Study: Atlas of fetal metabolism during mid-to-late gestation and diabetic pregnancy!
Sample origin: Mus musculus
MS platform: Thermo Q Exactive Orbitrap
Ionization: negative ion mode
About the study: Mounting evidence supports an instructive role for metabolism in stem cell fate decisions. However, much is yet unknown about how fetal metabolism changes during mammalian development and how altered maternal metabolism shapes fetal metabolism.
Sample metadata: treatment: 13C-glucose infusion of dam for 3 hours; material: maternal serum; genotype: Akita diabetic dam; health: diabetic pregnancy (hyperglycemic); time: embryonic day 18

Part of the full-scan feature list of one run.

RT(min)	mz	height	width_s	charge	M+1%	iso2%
6.54	154.016	4.7e4	16	-	-	-
6.54	365.048	4.7e4	13	-	-	-
6.54	444.958	3.9e4	16	-	-	-
6.54	455.078	3.3e4	13	-	-	-
6.54	182.929	3.2e4	51	-	-	-
6.54	159.028	1.6e4	51	-	-	-
6.59	78.917	5.4e5	10	-	-	-
6.59	167.042	2.3e5	25	-	-	-
6.59	167.078	1.2e5	16	-	-	-
6.59	211.000	8.1e4	19	-	-	-
6.59	316.002	6.5e4	16	-	-	-
6.59	318.000	6.4e4	16	-	-	-
6.59	228.086	5.7e4	32	-	-	-
6.59	167.049	5.7e4	13	-	-	-
6.59	449.103	4.6e4	13	-	-	-
6.59	246.959	4.5e4	13	-	-	-
6.59	178.070	4.0e4	19	-	-	-
6.59	332.124	3.2e4	13	-	-	-
6.59	284.124	2.9e4	22	-	-	-
6.65	205.036	4.3e5	19	-	-	-
6.65	270.945	4.2e5	16	-	-	-
6.65	272.943	3.9e5	16	-	-	-
6.65	224.978	3.8e5	16	-	-	-
6.65	425.104	3.7e5	15	1	25	-
6.65	125.034	3.5e5	19	-	-	-
6.65	142.915	2.6e5	27	-	-	-
6.65	197.806	2.6e5	37	-	-	-
6.65	140.918	2.5e5	27	-	-	-
6.65	195.809	1.8e5	37	-	-	-
6.65	216.779	1.8e5	15	-	-	-
6.65	268.928	1.6e5	12	-	-	-
6.65	214.782	1.6e5	18	-	-	-
6.65	167.026	1.5e5	22	-	-	-
6.65	216.953	1.4e5	21	-	-	-
6.65	199.803	1.4e5	27	-	-	-
6.65	270.926	1.3e5	16	-	-	-
6.65	226.975	1.2e5	13	-	-	-
6.65	214.954	1.2e5	12	-	-	-
6.65	230.968	1.0e5	9	-	-	-
6.65	218.777	9.2e4	15	-	-	-
6.65	212.784	8.9e4	12	-	-	-
6.65	260.087	5.8e4	13	-	-	-
6.65	135.012	4.5e4	41	-	-	-
6.65	286.977	3.5e4	13	-	-	-
6.65	269.960	3.5e4	13	-	-	-
6.70	168.017	4.7e5	22	-	-	-
6.70	411.081	4.6e5	18	1	12	-
6.70	239.114	3.2e5	15	-	-	-
6.70	252.883	3.1e5	18	-	-	-
6.70	254.881	3.1e5	18	-	-	-
6.70	279.003	2.1e5	15	-	-	-
6.70	305.043	2.0e5	30	-	-	-
6.70	341.007	1.9e5	18	-	-	-
6.70	171.065	1.6e5	27	-	-	-
6.70	207.050	1.3e5	31	-	-	-
6.70	124.013	1.1e5	25	-	-	-
6.70	185.020	1.1e5	21	-	-	-
6.70	342.010	8.5e4	15	-	-	-
6.70	273.108	5.0e4	16	-	-	-
6.70	323.078	4.8e4	31	-	-	-
6.70	134.986	4.7e4	41	-	-	-
6.70	253.018	4.5e4	12	-	-	-
6.70	332.858	3.6e4	12	-	-	-
6.75	262.994	5.4e5	24	-	-	-
6.75	260.997	4.8e5	18	1	13	-
6.75	202.996	4.7e5	18	-	-	-
6.75	167.043	2.7e5	28	-	-	-
6.75	166.997	2.5e5	18	-	-	-
6.75	167.027	2.2e5	12	-	-	-
6.75	267.991	2.1e5	18	-	-	-
6.75	296.063	2.1e5	15	-	-	-
6.75	96.979	1.9e5	24	-	-	-
6.75	269.014	1.8e5	18	-	-	-
6.75	204.993	1.7e5	12	-	-	-
6.75	448.130	1.5e5	15	-	-	-
6.75	297.057	1.3e5	15	-	-	-
6.75	239.002	1.2e5	15	-	-	-
6.75	272.053	1.0e5	28	-	-	-
6.75	167.010	1.0e5	19	-	-	-
6.75	267.017	9.4e4	12	-	-	-
6.75	182.823	9.0e4	15	-	-	-
6.75	167.030	8.9e4	15	-	-	-
6.75	213.076	7.4e4	15	-	-	-
6.75	282.118	6.8e4	15	-	-	-
6.80	168.835	5.4e5	21	-	-	-
6.80	247.092	4.9e5	15	-	-	-
6.80	330.018	4.5e5	15	1	24	89
6.80	348.085	3.8e5	21	-	-	-
6.80	181.070	3.3e5	21	1	21	-
6.80	110.974	2.9e5	15	-	-	-
6.80	96.958	2.8e5	15	-	-	-
6.80	225.064	2.7e5	15	-	-	-
6.80	136.876	2.6e5	24	-	-	-
6.80	138.874	2.5e5	24	-	-	-
6.80	220.057	2.5e5	12	-	-	-
6.80	330.917	2.4e5	12	-	-	-
6.80	368.046	2.2e5	15	-	-	-
6.80	286.911	2.2e5	12	-	-	-
6.80	366.048	2.2e5	15	-	-	-
6.80	167.076	2.2e5	18	-	-	-
6.80	312.907	1.9e5	9	-	-	-
6.80	209.932	1.9e5	12	-	-	-
6.80	285.044	1.8e5	12	-	-	-
6.80	167.046	1.6e5	40	-	-	-
6.80	244.021	1.5e5	15	-	-	-
6.80	236.076	1.4e5	12	-	-	-
6.80	338.036	1.4e5	12	-	-	-
6.80	335.026	1.4e5	15	-	-	-
6.80	160.023	1.2e5	15	-	-	-
6.80	290.005	1.2e5	15	-	-	-
6.80	190.050	1.1e5	21	-	-	-
6.80	292.003	1.1e5	15	-	-	-
6.80	364.032	1.1e5	12	-	-	-
6.80	288.908	1.1e5	12	-	-	-
6.80	224.001	1.0e5	21	-	-	-
6.80	333.028	1.0e5	12	-	-	-
6.80	290.990	1.0e5	18	-	-	-
6.80	206.029	1.0e5	40	-	-	-
6.80	80.964	9.9e4	34	-	-	-
6.80	174.039	9.6e4	21	-	-	-
6.80	289.995	9.5e4	24	-	-	-
6.80	190.034	9.2e4	21	-	-	-
6.80	201.075	9.0e4	15	-	-	-
6.80	120.011	8.0e4	37	-	-	-
6.80	334.022	7.9e4	12	-	-	-
6.80	187.090	7.5e4	18	-	-	-
6.80	160.840	6.7e4	30	-	-	-
6.80	140.871	6.3e4	15	-	-	-
6.85	172.828	5.1e5	21	-	-	-
6.85	252.099	4.8e5	15	-	-	-
6.85	344.073	4.4e5	15	-	-	-
6.85	316.079	4.3e5	15	1	22	31
6.85	319.005	4.1e5	18	-	-	-
6.85	158.032	3.9e5	15	-	-	-
6.85	283.028	3.9e5	15	-	-	-
6.85	173.007	3.6e5	30	-	-	-
6.85	289.079	2.9e5	15	-	-	-
6.85	292.089	2.9e5	12	-	-	-
6.85	97.003	2.7e5	15	-	-	-
6.85	326.063	2.7e5	12	-	-	-
6.85	285.119	2.4e5	15	-	-	-
6.85	313.055	2.0e5	18	-	-	-
6.85	96.964	2.0e5	9	-	-	-
6.85	285.060	1.9e5	15	-	-	-
6.85	174.827	1.8e5	24	-	-	-
6.85	162.066	1.7e5	12	-	-	-
6.85	140.008	1.6e5	15	-	-	-
6.85	189.087	1.5e5	21	-	-	-
6.85	220.936	1.5e5	21	-	-	-
6.85	290.088	1.5e5	12	-	-	-
6.85	96.971	1.4e5	24	-	-	-
6.85	208.993	1.3e5	15	-	-	-
6.85	273.100	1.2e5	15	-	-	-
6.85	214.047	1.1e5	15	-	-	-
6.85	288.991	1.0e5	18	-	-	-
6.85	338.061	1.0e5	18	-	-	-
6.85	282.032	9.8e4	12	-	-	-
6.85	194.009	9.6e4	15	-	-	-
6.85	206.048	9.4e4	21	-	-	-
6.85	304.014	9.3e4	24	-	-	-
6.85	134.893	8.7e4	30	-	-	-
6.85	314.879	8.6e4	15	-	-	-
6.85	312.883	8.2e4	15	-	-	-
6.85	215.054	8.1e4	40	-	-	-
6.85	96.972	8.0e4	15	-	-	-
6.85	314.058	7.8e4	12	-	-	-
6.85	222.054	7.7e4	12	-	-	-
6.85	181.027	7.4e4	12	-	-	-
6.85	188.091	7.0e4	18	-	-	-
6.85	142.997	6.6e4	43	-	-	-
6.85	148.032	5.7e4	18	-	-	-
6.85	132.065	5.2e4	12	-	-	-
6.90	214.994	4.0e5	21	-	-	-
6.90	351.056	3.5e5	18	-	-	-
6.90	226.011	2.8e5	27	-	-	-
6.90	218.939	2.7e5	21	-	-	-
6.90	208.984	2.4e5	27	-	-	-
6.90	257.053	2.4e5	15	-	-	-
6.90	306.099	2.0e5	12	-	-	-
6.90	321.001	1.9e5	18	-	-	-
6.90	154.026	1.8e5	12	-	-	-
6.90	72.942	1.7e5	15	-	-	-
6.90	176.008	1.4e5	12	-	-	-
6.90	228.007	1.2e5	21	-	-	-
6.90	98.991	1.2e5	18	-	-	-
6.90	317.063	9.3e4	24	-	-	-
6.90	373.075	8.8e4	21	-	-	-
6.90	132.866	8.1e4	46	-	-	-
6.90	259.092	7.6e4	12	-	-	-
6.90	98.939	7.0e4	21	-	-	-
6.90	162.837	6.3e4	24	-	-	-
6.94	203.066	5.7e5	15	-	-	-
6.94	261.991	5.2e5	18	-	-	-
6.94	94.923	4.9e5	27	-	-	-
6.94	214.945	4.3e5	21	-	-	-
6.94	299.023	4.1e5	18	-	-	-
6.94	298.113	3.9e5	31	-	-	-
6.94	276.974	3.3e5	12	-	-	-
6.94	96.958	3.3e5	15	-	-	-
6.94	133.050	3.2e5	24	-	-	-
